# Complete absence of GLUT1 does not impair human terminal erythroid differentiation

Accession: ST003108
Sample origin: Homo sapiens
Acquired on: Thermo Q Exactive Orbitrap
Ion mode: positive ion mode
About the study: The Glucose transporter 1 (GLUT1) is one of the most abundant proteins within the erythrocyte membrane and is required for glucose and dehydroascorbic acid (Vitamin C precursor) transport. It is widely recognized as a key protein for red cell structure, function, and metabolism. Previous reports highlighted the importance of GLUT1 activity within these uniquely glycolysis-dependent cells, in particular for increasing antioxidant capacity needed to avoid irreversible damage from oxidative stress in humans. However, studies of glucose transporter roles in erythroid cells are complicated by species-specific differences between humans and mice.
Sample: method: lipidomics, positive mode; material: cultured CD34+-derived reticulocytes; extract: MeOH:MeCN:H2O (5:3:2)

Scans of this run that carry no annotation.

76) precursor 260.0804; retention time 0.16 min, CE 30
92.103 → 6
98.976 → 100
114.983 → 8
116.986 → 62
129.945 → 5
134.997 → 27
140.002 → 15
158.013 → 23
158.972 → 26
176.023 → 5
176.983 → 52
177.007 → 7
177.043 → 13
216.083 → 5

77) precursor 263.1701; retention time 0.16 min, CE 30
116.071 → 22
119.019 → 94
123.962 → 24
161.066 → 100
168.210 → 27
179.077 → 50

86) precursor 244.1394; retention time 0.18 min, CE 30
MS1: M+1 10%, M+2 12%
101.009 → 19
101.950 → 4
119.019 → 100
124.024 → 6
137.029 → 27
142.035 → 56
160.046 → 14
160.988 → 4
161.066 → 83
179.040 → 4
179.076 → 46
179.977 → 3
182.983 → 3
183.101 → 4

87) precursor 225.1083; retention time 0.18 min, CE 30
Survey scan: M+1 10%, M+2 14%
92.101 → 2
101.009 → 17
101.950 → 3
119.019 → 49
119.960 → 3
124.024 → 11
137.029 → 15
142.035 → 100
160.045 → 25
160.986 → 3
161.066 → 40
165.051 → 4
179.076 → 24
207.149 → 3

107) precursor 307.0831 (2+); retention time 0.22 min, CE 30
76.040 → 21
84.045 → 100
92.103 → 13
97.029 → 24
130.050 → 88
131.045 → 19
148.062 → 9
177.033 → 25
179.048 → 19
231.043 → 25
235.020 → 20
257.076 → 17
448.648 → 9
555.598 → 12

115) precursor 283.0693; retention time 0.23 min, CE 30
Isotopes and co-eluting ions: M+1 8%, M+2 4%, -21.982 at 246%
89.060 → 1
283.070 → 100

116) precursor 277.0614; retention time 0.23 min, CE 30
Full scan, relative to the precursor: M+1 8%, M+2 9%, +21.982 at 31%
112.896 → 1
277.062 → 100

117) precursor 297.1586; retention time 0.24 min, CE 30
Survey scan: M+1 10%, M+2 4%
59.061 → 100
239.106 → 30

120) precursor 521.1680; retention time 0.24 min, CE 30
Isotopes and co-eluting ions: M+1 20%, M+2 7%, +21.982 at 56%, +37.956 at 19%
261.088 → 7
283.070 → 100
299.043 → 3

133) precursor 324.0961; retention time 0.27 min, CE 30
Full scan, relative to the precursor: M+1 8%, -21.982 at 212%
283.069 → 100

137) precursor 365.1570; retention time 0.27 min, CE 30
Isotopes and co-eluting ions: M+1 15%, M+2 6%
283.070 → 100
365.156 → 46

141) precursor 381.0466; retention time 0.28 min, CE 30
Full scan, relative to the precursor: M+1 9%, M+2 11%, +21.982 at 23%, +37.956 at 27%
98.919 → 2
283.069 → 5
299.044 → 100
